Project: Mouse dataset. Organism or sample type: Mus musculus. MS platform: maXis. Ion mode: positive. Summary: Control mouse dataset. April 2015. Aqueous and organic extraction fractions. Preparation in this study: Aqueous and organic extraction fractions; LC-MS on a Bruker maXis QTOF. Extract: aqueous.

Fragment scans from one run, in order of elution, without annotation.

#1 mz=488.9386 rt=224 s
Mass, RA
187.143, 100
129.101, 44
215.139, 41
226.118, 32
136.076, 27
142.123, 26
147.113, 25
197.125, 24
120.079, 23
110.071, 23
263.137, 20
156.080, 18
173.129, 18
243.137, 17
152.106, 17
229.114, 15
175.118, 15
244.091, 15
246.182, 15
169.133, 15
162.091, 14
130.086, 14
284.080, 14
211.152, 14
231.110, 13
230.112, 13
101.070, 13
326.171, 13
293.118, 12
155.119, 12
181.059, 12
181.097, 12
201.123, 12
255.150, 11
216.096, 11
159.092, 11

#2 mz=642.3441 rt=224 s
Mass, RA
284.126, 100
110.069, 95
197.092, 88
570.295, 88
187.106, 82
274.140, 81
215.140, 77
371.157, 76
229.114, 75
642.339, 71
129.101, 71
633.337, 70
256.132, 66
433.237, 66
157.135, 61
169.094, 61
239.113, 59
159.112, 56
211.143, 53
144.064, 50
470.227, 49
195.106, 49
373.171, 48
240.133, 47
244.126, 47
143.114, 47
312.193, 46
120.081, 45
326.170, 44
147.075, 44
314.140, 43
353.144, 42
385.211, 42
199.104, 42
216.096, 40
364.226, 39

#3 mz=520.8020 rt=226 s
Mass, RA
155.080, 100
136.074, 84
127.086, 75
254.157, 58
237.134, 46
120.079, 45
226.118, 42
110.072, 40
129.066, 38
175.119, 36
217.132, 35
243.134, 35
217.081, 34
413.197, 33
498.288, 30
147.076, 29
147.112, 29
185.104, 28
271.059, 28
129.100, 28
102.055, 27
159.111, 25
211.141, 25
201.123, 24
215.137, 24
167.115, 24
197.128, 23
255.151, 23
195.079, 22
245.131, 22
365.190, 21
436.301, 21
189.084, 21
173.127, 20
229.152, 20
111.075, 19

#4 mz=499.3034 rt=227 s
Mass, RA
169.133, 100
272.161, 76
129.102, 68
136.074, 47
197.126, 47
120.079, 34
201.124, 34
228.135, 31
110.070, 27
441.318, 24
200.138, 23
254.151, 20
171.112, 20
186.085, 20
127.085, 19
356.224, 19
170.137, 19
175.111, 18
227.106, 18
240.134, 18
143.079, 17
197.166, 17
185.091, 17
143.118, 16
317.191, 16
158.090, 16
216.135, 16
187.104, 15
229.136, 15
157.131, 15
176.116, 14
386.203, 14
268.235, 14
428.230, 14
213.154, 14
313.261, 14

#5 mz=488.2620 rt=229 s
Mass, RA
200.139, 100
141.100, 98
129.101, 85
175.117, 82
201.123, 82
136.075, 76
215.138, 65
102.053, 61
183.112, 59
183.146, 58
147.112, 54
243.135, 51
159.090, 50
226.120, 50
181.096, 49
155.115, 48
357.171, 46
228.140, 45
169.097, 45
120.081, 44
130.052, 43
199.178, 43
326.171, 43
130.085, 43
242.149, 43
156.074, 41
214.122, 40
187.142, 39
187.069, 39
244.166, 39
397.203, 37
110.071, 36
447.240, 36
279.138, 35
197.128, 35
227.100, 35

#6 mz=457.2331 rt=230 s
Mass, RA
237.135, 100
217.080, 90
129.101, 87
120.080, 68
181.060, 67
212.138, 66
255.144, 63
159.078, 59
217.132, 58
254.158, 58
272.171, 55
102.054, 53
169.134, 53
143.117, 50
245.128, 48
112.087, 48
141.066, 47
110.069, 46
422.909, 46
226.118, 45
172.059, 44
245.077, 43
175.119, 43
187.071, 43
155.082, 39
173.126, 38
385.223, 38
208.111, 36
185.102, 36
200.052, 34
213.124, 33
124.040, 33
121.083, 31
246.137, 31
141.101, 31
183.149, 31

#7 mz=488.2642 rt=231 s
Mass, RA
200.138, 100
185.092, 58
129.102, 58
175.117, 55
183.110, 52
120.078, 48
110.068, 45
243.134, 44
173.129, 42
197.127, 41
244.163, 41
147.112, 39
215.138, 38
229.128, 37
226.122, 36
188.072, 36
183.147, 36
136.076, 34
155.117, 33
187.147, 32
155.083, 31
227.106, 31
228.128, 30
255.147, 30
147.074, 29
187.112, 29
203.105, 28
186.098, 28
216.100, 26
261.102, 26
143.114, 26
244.092, 26
229.150, 26
130.086, 26
172.111, 25
141.102, 25

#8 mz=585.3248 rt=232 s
Mass, RA
230.076, 100
129.100, 58
136.075, 49
155.079, 48
173.126, 45
185.053, 43
201.121, 36
187.109, 36
230.151, 36
120.078, 35
229.120, 34
110.070, 33
300.192, 32
147.074, 31
102.053, 29
199.107, 28
171.110, 28
523.247, 27
544.191, 27
217.076, 27
226.113, 26
227.135, 26
581.247, 25
286.122, 25
215.138, 24
300.150, 24
326.172, 24
159.088, 24
280.135, 23
252.108, 23
245.072, 23
126.060, 22
200.139, 22
356.185, 22
131.081, 22
240.134, 21

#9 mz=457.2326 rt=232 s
Mass, RA
129.101, 100
217.081, 98
120.081, 84
175.116, 78
110.070, 70
173.128, 62
255.144, 57
245.073, 55
181.058, 55
217.133, 53
245.128, 53
171.116, 52
143.116, 49
237.130, 48
227.102, 47
197.128, 43
183.149, 42
201.126, 42
185.101, 41
212.141, 41
222.127, 39
112.089, 39
172.112, 39
341.215, 39
167.114, 38
102.053, 34
244.167, 34
136.076, 34
141.067, 34
199.071, 34
132.103, 33
263.163, 33
213.085, 33
229.152, 32
211.101, 31
212.114, 31

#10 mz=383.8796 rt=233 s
Mass, RA
201.123, 100
120.080, 39
235.107, 36
157.133, 28
156.102, 20
263.102, 14
229.118, 13
347.204, 12
141.102, 10
286.187, 10
202.126, 9
175.119, 9
183.111, 8
115.086, 7
276.166, 7
129.101, 6
191.117, 6
236.110, 5
175.087, 5
184.096, 5
219.111, 5
259.140, 4
241.130, 4
185.128, 4

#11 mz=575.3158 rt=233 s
Mass, RA
157.133, 100
201.122, 54
300.155, 53
185.127, 50
229.119, 35
263.102, 30
575.315, 28
494.271, 25
475.299, 23
243.133, 21
120.080, 20
129.102, 19
344.144, 18
241.127, 17
301.158, 16
235.106, 15
215.137, 14
286.185, 13
483.758, 13
217.134, 12
158.136, 12
387.237, 11
141.100, 11
404.261, 11
183.110, 9
230.122, 9
185.085, 9
173.091, 8
216.135, 8
202.127, 8
110.071, 8
186.129, 8
229.155, 8
476.299, 8
129.066, 8
483.259, 7

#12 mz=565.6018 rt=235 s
Mass, RA
129.102, 100
213.086, 38
226.118, 36
262.139, 25
244.129, 25
240.134, 24
147.112, 22
409.209, 21
344.128, 18
215.139, 14
185.092, 14
120.080, 12
130.085, 12
209.091, 11
258.147, 9
537.298, 9
415.163, 8
201.087, 8
104.053, 8
102.054, 8
197.127, 8
247.075, 7
227.066, 7
355.161, 7
243.134, 7
405.212, 6
544.204, 6
130.105, 6
538.300, 5
410.209, 5
391.196, 5
245.127, 5
263.141, 5
304.163, 5
373.174, 5
136.075, 5

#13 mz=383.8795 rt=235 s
Mass, RA
201.123, 100
235.106, 38
120.080, 33
156.101, 29
157.133, 27
263.102, 18
347.202, 15
141.101, 14
229.118, 13
286.187, 12
175.117, 12
184.093, 11
183.112, 11
202.126, 10
129.100, 9
276.165, 9
115.086, 8
175.085, 8
191.117, 8
344.140, 7
259.139, 7
173.092, 6
334.138, 6
219.112, 6
158.091, 6
216.133, 5
121.083, 5
241.129, 5
208.141, 5
236.109, 5
217.098, 5
112.085, 5
166.087, 5
145.096, 4
103.052, 4
185.127, 4

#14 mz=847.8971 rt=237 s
Mass, RA
129.101, 100
847.902, 71
226.118, 46
244.130, 43
537.307, 25
243.136, 17
373.172, 15
544.206, 15
486.222, 14
203.098, 14
355.154, 14
215.142, 13
155.082, 13
147.114, 13
325.177, 13
845.432, 12
838.901, 12
543.273, 12
240.135, 12
227.121, 12
171.074, 12
371.224, 12
238.119, 12
244.095, 11
130.103, 11
262.139, 11
585.251, 11
209.091, 10
786.319, 10
776.823, 10
337.145, 10
633.309, 10
341.219, 9
557.281, 9
717.822, 9
717.876, 9

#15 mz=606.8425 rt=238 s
Mass, RA
136.074, 100
215.137, 99
201.123, 91
155.081, 76
492.292, 75
413.203, 68
120.078, 63
217.080, 61
129.101, 56
492.787, 52
248.161, 51
243.133, 50
526.291, 49
147.110, 44
428.253, 44
169.131, 44
498.283, 42
175.119, 41
212.099, 41
214.154, 41
237.123, 40
197.129, 38
244.125, 37
110.068, 36
167.076, 36
173.091, 34
326.161, 34
298.142, 34
200.141, 33
185.092, 33
229.116, 33
187.108, 32
281.126, 32
272.173, 32
213.091, 31
130.049, 30

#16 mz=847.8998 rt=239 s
Mass, RA
847.901, 100
129.102, 97
226.119, 58
244.132, 33
358.143, 24
551.244, 20
839.405, 20
356.210, 19
225.123, 18
537.291, 18
255.059, 17
844.410, 17
774.857, 17
229.149, 16
688.342, 16
787.337, 16
846.364, 16
564.254, 15
585.248, 15
298.169, 15
345.172, 15
408.217, 15
426.240, 15
278.156, 15
391.194, 15
258.111, 15
301.115, 15
726.873, 15
372.231, 15
415.166, 14
572.802, 14
622.029, 14
218.127, 14
230.111, 14
844.477, 14
187.106, 14

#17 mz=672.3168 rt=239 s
Mass, RA
120.081, 100
173.128, 85
201.123, 58
159.090, 49
129.102, 45
263.103, 36
228.133, 29
211.144, 28
215.141, 27
136.075, 23
244.164, 23
169.097, 22
212.104, 21
110.071, 21
397.196, 20
200.137, 20
197.125, 19
634.297, 18
199.179, 17
227.175, 17
274.106, 17
298.173, 17
147.110, 17
208.107, 16
130.089, 16
258.145, 16
185.125, 16
202.081, 16
200.185, 15
175.119, 15
130.063, 15
181.099, 15
166.086, 15
183.150, 15
299.135, 15
315.176, 15

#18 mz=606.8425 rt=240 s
Mass, RA
155.080, 100
129.102, 76
212.105, 71
136.074, 70
110.071, 69
228.136, 64
159.088, 60
294.184, 58
215.138, 57
233.149, 55
141.100, 53
217.083, 49
171.113, 47
197.129, 47
185.166, 46
243.137, 46
201.120, 43
212.139, 43
127.087, 42
271.057, 39
241.084, 38
169.097, 38
252.134, 38
120.076, 37
358.213, 37
256.128, 37
185.083, 37
199.179, 37
226.127, 37
248.164, 37
284.163, 36
195.111, 36
187.143, 36
361.211, 36
231.105, 35
598.274, 35

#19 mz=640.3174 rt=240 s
Mass, RA
263.138, 100
264.143, 86
173.127, 81
217.081, 79
110.071, 65
541.601, 55
215.136, 54
229.153, 49
245.113, 48
159.093, 45
242.146, 43
120.081, 42
129.100, 42
136.076, 41
227.103, 37
171.110, 37
278.113, 37
245.077, 36
197.125, 35
201.125, 34
211.141, 34
183.150, 34
413.226, 33
435.211, 33
205.101, 32
230.076, 32
339.195, 32
181.059, 30
213.084, 30
376.140, 30
195.115, 30
256.121, 30
455.251, 30
169.135, 29
326.166, 28
129.069, 28

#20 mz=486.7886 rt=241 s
Mass, RA
140.070, 100
201.087, 84
314.170, 83
185.128, 69
246.180, 57
147.112, 54
173.091, 45
157.133, 43
283.140, 39
212.102, 38
130.085, 36
184.108, 35
185.092, 34
129.101, 31
215.137, 30
256.166, 28
477.786, 27
467.258, 27
185.163, 26
359.265, 24
468.253, 23
315.174, 22
396.226, 22
194.092, 22
243.135, 19
265.130, 19
286.176, 19
230.114, 18
195.077, 16
266.114, 16
478.283, 15
157.097, 15
369.216, 15
213.086, 15
202.120, 15
368.232, 14

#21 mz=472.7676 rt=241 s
Mass, RA
428.259, 100
242.148, 82
120.080, 68
197.126, 55
175.119, 52
129.102, 51
243.135, 50
169.134, 45
201.124, 44
230.125, 42
130.086, 40
235.118, 40
110.069, 38
143.115, 36
245.123, 36
331.208, 35
173.127, 35
136.075, 32
183.112, 31
171.112, 30
215.139, 29
429.264, 28
200.137, 28
411.233, 28
157.134, 25
259.179, 25
263.108, 25
159.092, 25
104.051, 24
173.090, 24
211.145, 24
248.140, 23
159.114, 23
155.082, 23
271.060, 23
217.139, 22

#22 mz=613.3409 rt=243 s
Mass, RA
200.140, 100
585.323, 74
129.102, 56
212.103, 55
189.123, 46
243.129, 38
470.294, 36
371.225, 35
118.085, 33
155.079, 32
213.121, 32
586.326, 30
280.157, 30
143.115, 28
187.143, 28
147.112, 27
200.102, 26
215.143, 25
299.171, 23
228.136, 23
344.142, 21
183.149, 21
229.119, 20
240.130, 20
441.255, 19
374.163, 19
136.074, 18
199.105, 18
154.095, 17
376.196, 17
455.254, 17
587.307, 17
198.089, 17
242.150, 17
157.100, 17
167.083, 17

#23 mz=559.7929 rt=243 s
Mass, RA
131.081, 100
447.224, 53
258.144, 53
129.102, 44
445.277, 43
159.083, 38
244.107, 35
136.075, 33
187.107, 31
217.082, 27
274.101, 27
240.134, 25
275.171, 25
120.080, 23
143.115, 23
187.142, 22
211.144, 22
357.140, 21
201.127, 21
357.186, 20
242.153, 20
147.112, 20
245.128, 20
197.130, 19
375.152, 19
215.137, 19
217.133, 19
229.115, 19
199.070, 19
110.070, 18
189.086, 18
173.128, 17
130.061, 17
446.279, 17
257.161, 17
239.157, 16

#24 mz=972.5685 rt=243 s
Mass, RA
972.565, 100
485.269, 18
468.240, 17
349.192, 15
710.370, 15
313.150, 14
482.258, 13
413.256, 13
597.279, 13
576.290, 13
614.318, 12
252.111, 12
201.120, 11
715.891, 11
896.806, 11
750.360, 11
955.554, 11
530.321, 11
110.072, 11
969.554, 10
230.110, 10
244.132, 10
359.160, 10
956.538, 10
247.098, 10
396.220, 10
269.150, 10
299.142, 10
414.251, 10
894.436, 10
954.581, 9
459.192, 9
502.241, 9
258.148, 9
605.796, 9
444.242, 9

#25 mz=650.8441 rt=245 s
Mass, RA
136.075, 100
327.128, 85
129.101, 82
110.071, 68
650.843, 59
199.108, 53
102.053, 50
244.131, 50
235.109, 49
575.822, 49
171.114, 48
216.097, 46
267.111, 46
201.121, 46
325.190, 45
171.150, 44
391.225, 44
642.338, 44
227.103, 43
314.173, 43
215.135, 39
351.198, 39
315.174, 38
329.179, 38
576.333, 38
199.070, 37
143.118, 36
183.110, 36
345.226, 35
639.370, 35
285.158, 35
320.153, 35
551.318, 35
155.081, 34
183.147, 34
500.754, 34

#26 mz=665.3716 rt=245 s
Mass, RA
201.122, 100
622.024, 97
129.101, 66
229.118, 62
173.129, 59
120.078, 54
486.244, 44
255.061, 42
229.154, 41
216.098, 39
185.163, 38
385.191, 38
147.074, 38
202.127, 36
226.117, 32
145.059, 32
227.103, 30
302.159, 28
173.090, 27
300.117, 27
110.073, 27
230.144, 26
136.074, 26
330.162, 26
197.129, 26
357.199, 25
157.096, 25
171.075, 25
183.112, 25
175.119, 24
286.124, 24
445.198, 24
513.276, 24
369.181, 24
532.254, 23
169.133, 23

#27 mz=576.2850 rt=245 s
Mass, RA
120.079, 100
129.102, 93
186.086, 80
201.122, 74
185.128, 61
312.189, 59
229.148, 58
101.071, 55
242.154, 54
136.076, 52
233.160, 50
215.137, 47
240.132, 44
126.057, 43
197.127, 42
169.057, 40
211.146, 40
207.113, 39
312.152, 38
240.094, 38
175.120, 37
299.175, 37
187.143, 36
314.165, 36
217.081, 36
328.171, 35
213.093, 35
159.110, 35
226.117, 35
474.186, 35
497.257, 35
173.129, 34
263.141, 34
185.055, 34
302.159, 34
195.095, 33

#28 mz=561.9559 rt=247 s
Mass, RA
120.079, 100
447.224, 94
183.149, 88
129.102, 72
187.109, 61
200.139, 58
110.072, 56
159.077, 56
228.133, 45
245.126, 44
226.154, 43
173.128, 39
213.086, 36
339.198, 36
225.094, 35
155.078, 34
270.141, 34
215.140, 34
183.113, 34
448.744, 34
199.183, 33
199.073, 33
297.157, 33
141.102, 32
201.123, 32
143.119, 31
217.079, 30
159.094, 30
239.110, 29
217.131, 29
131.078, 29
213.159, 28
327.130, 28
309.119, 27
195.079, 27
211.141, 27

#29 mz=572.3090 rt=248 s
Mass, RA
211.146, 100
129.101, 89
120.080, 74
183.151, 69
254.151, 63
175.116, 62
227.100, 56
173.129, 56
201.122, 55
130.104, 55
244.131, 54
110.069, 53
215.137, 52
136.077, 50
169.132, 48
371.180, 47
126.055, 45
187.146, 45
155.079, 44
372.177, 44
189.086, 43
237.137, 42
229.114, 40
197.127, 40
213.089, 40
214.118, 39
200.141, 39
159.091, 38
187.103, 38
167.117, 37
228.135, 36
155.115, 35
202.125, 35
185.091, 35
274.115, 35
500.283, 34

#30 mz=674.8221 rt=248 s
Mass, RA
129.102, 100
136.072, 73
120.080, 68
201.121, 65
110.071, 55
215.136, 52
244.130, 52
263.101, 50
217.080, 48
213.083, 46
288.118, 45
171.112, 41
245.132, 41
255.061, 41
189.085, 40
197.123, 37
173.124, 37
186.126, 37
223.107, 36
201.086, 36
235.107, 34
672.304, 34
442.273, 34
576.251, 33
529.267, 33
227.174, 31
121.084, 29
544.338, 29
226.118, 29
330.158, 29
522.212, 29
185.091, 28
401.209, 28
468.264, 28
558.315, 28
431.211, 28

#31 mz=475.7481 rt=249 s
Mass, RA
201.123, 100
187.143, 72
120.079, 68
215.137, 56
235.106, 48
129.100, 44
136.076, 40
229.117, 39
116.068, 39
110.070, 38
243.133, 37
158.091, 33
263.136, 32
175.084, 30
244.166, 29
183.113, 28
175.118, 26
143.083, 26
159.091, 26
373.196, 24
198.126, 24
251.150, 24
173.127, 23
230.122, 22
259.138, 22
276.147, 22
268.133, 21
272.169, 21
181.098, 21
300.155, 20
263.099, 20
296.196, 20
453.186, 20
286.051, 19
369.223, 19
412.221, 19

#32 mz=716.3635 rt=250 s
Mass, RA
215.136, 100
187.145, 82
110.069, 49
228.133, 43
184.108, 43
245.097, 43
185.165, 42
280.130, 41
714.388, 40
205.096, 40
129.103, 39
136.072, 38
195.076, 38
201.121, 37
243.132, 37
169.092, 36
426.309, 34
185.091, 33
201.085, 33
231.096, 33
186.123, 32
120.080, 32
435.228, 31
226.117, 31
256.198, 30
714.308, 30
284.116, 30
431.715, 30
467.182, 29
234.145, 29
324.186, 29
227.166, 28
714.354, 28
341.224, 28
244.091, 28
293.121, 28

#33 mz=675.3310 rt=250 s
Mass, RA
129.101, 100
120.079, 61
201.121, 59
244.128, 54
442.267, 45
197.128, 39
226.116, 39
136.076, 37
442.273, 37
279.134, 37
563.934, 35
187.111, 33
472.195, 32
229.118, 31
279.096, 31
231.095, 31
316.108, 30
227.104, 29
412.205, 29
209.098, 28
344.120, 27
102.053, 26
420.159, 26
195.113, 26
169.099, 26
185.086, 25
301.151, 25
171.112, 25
327.196, 25
541.262, 24
255.066, 24
283.168, 24
288.113, 24
516.276, 24
130.055, 24
359.195, 24

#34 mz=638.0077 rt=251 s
Mass, RA
173.127, 100
260.195, 93
129.101, 74
155.080, 68
147.111, 66
200.102, 57
201.122, 53
172.108, 48
554.252, 41
207.064, 40
337.189, 35
182.090, 35
272.122, 32
284.121, 31
183.076, 31
375.227, 31
283.142, 31
154.097, 30
130.084, 30
632.337, 27
301.150, 25
187.105, 24
382.211, 24
632.006, 23
355.197, 22
235.106, 20
266.116, 20
632.996, 18
186.122, 18
183.107, 17
496.272, 17
358.158, 17
101.070, 17
230.115, 17
570.281, 17
211.143, 16

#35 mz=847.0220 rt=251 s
Mass, RA
159.092, 100
498.229, 93
278.151, 70
129.103, 68
745.335, 65
627.277, 51
244.096, 49
130.064, 41
530.735, 40
703.263, 37
358.132, 36
587.278, 36
260.143, 36
784.311, 34
289.134, 33
774.345, 33
104.050, 32
546.218, 32
844.371, 32
243.082, 32
618.790, 31
199.066, 31
147.112, 31
202.080, 30
367.683, 30
704.287, 30
242.147, 30
473.223, 30
120.082, 30
512.294, 29
474.187, 29
401.161, 28
832.105, 28
426.198, 28
204.136, 27
200.070, 27

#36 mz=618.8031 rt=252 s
Mass, RA
120.080, 100
540.007, 58
175.118, 36
618.801, 32
159.091, 27
477.989, 24
263.101, 23
558.015, 23
389.213, 23
517.305, 19
475.993, 14
431.230, 13
393.968, 13
455.986, 12
129.101, 12
261.123, 12
320.121, 11
415.974, 10
562.278, 10
121.083, 9
290.144, 9
413.978, 8
431.735, 8
518.310, 7
315.179, 7
235.106, 7
298.155, 6
562.781, 6
390.216, 6
489.243, 6
331.955, 6
273.118, 5
289.946, 5
488.744, 5
299.153, 5
563.285, 4

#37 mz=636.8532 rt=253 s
Mass, RA
173.128, 100
129.101, 39
201.123, 38
283.139, 25
147.112, 23
260.196, 23
186.124, 18
229.116, 17
358.158, 16
182.092, 15
120.080, 14
632.332, 14
172.106, 14
259.092, 13
400.217, 13
231.098, 12
154.097, 12
202.126, 12
301.148, 12
272.122, 11
183.078, 11
174.131, 11
187.108, 11
136.075, 10
155.082, 10
300.189, 10
155.117, 9
212.105, 9
183.111, 9
199.182, 9
632.012, 9
130.082, 8
554.235, 8
284.125, 8
197.129, 8
375.223, 7

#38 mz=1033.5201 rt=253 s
Mass, RA
435.189, 100
1033.519, 68
599.336, 58
506.228, 54
486.256, 36
436.193, 33
397.207, 30
437.182, 25
600.343, 24
510.298, 19
1031.480, 19
415.216, 18
581.323, 17
215.136, 17
468.244, 17
201.083, 15
251.106, 15
285.153, 14
314.172, 14
487.251, 14
528.303, 13
185.093, 12
373.169, 12
1030.563, 12
571.338, 12
1031.970, 12
619.316, 11
498.294, 11
243.128, 10
204.088, 10
357.174, 10
339.196, 10
417.185, 10
344.180, 10
507.223, 10
582.335, 10

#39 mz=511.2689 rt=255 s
Mass, RA
157.133, 100
201.123, 49
229.117, 40
494.271, 40
120.080, 31
185.127, 29
235.108, 28
175.118, 20
344.144, 20
259.140, 19
300.155, 18
158.093, 16
263.101, 15
495.273, 13
276.168, 11
347.203, 10
330.175, 8
173.091, 7
158.136, 7
230.119, 6
345.149, 6
159.093, 6
301.155, 6
202.127, 5
477.247, 5
219.113, 5
183.113, 5
156.100, 5
116.070, 5
236.112, 4
186.132, 4
334.138, 4

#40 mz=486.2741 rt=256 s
Mass, RA
136.076, 100
294.166, 56
175.117, 55
173.129, 48
401.287, 45
249.143, 36
271.177, 34
213.089, 33
110.071, 33
199.181, 31
159.113, 31
266.173, 30
129.101, 29
120.080, 28
277.138, 26
155.087, 26
235.117, 25
159.090, 24
384.260, 22
158.094, 22
139.095, 21
216.110, 21
434.257, 20
227.177, 19
201.122, 18
185.090, 18
187.104, 18
272.169, 17
229.156, 17
254.129, 16
207.124, 16
112.086, 16
243.135, 16
348.143, 15
241.085, 15
252.137, 15
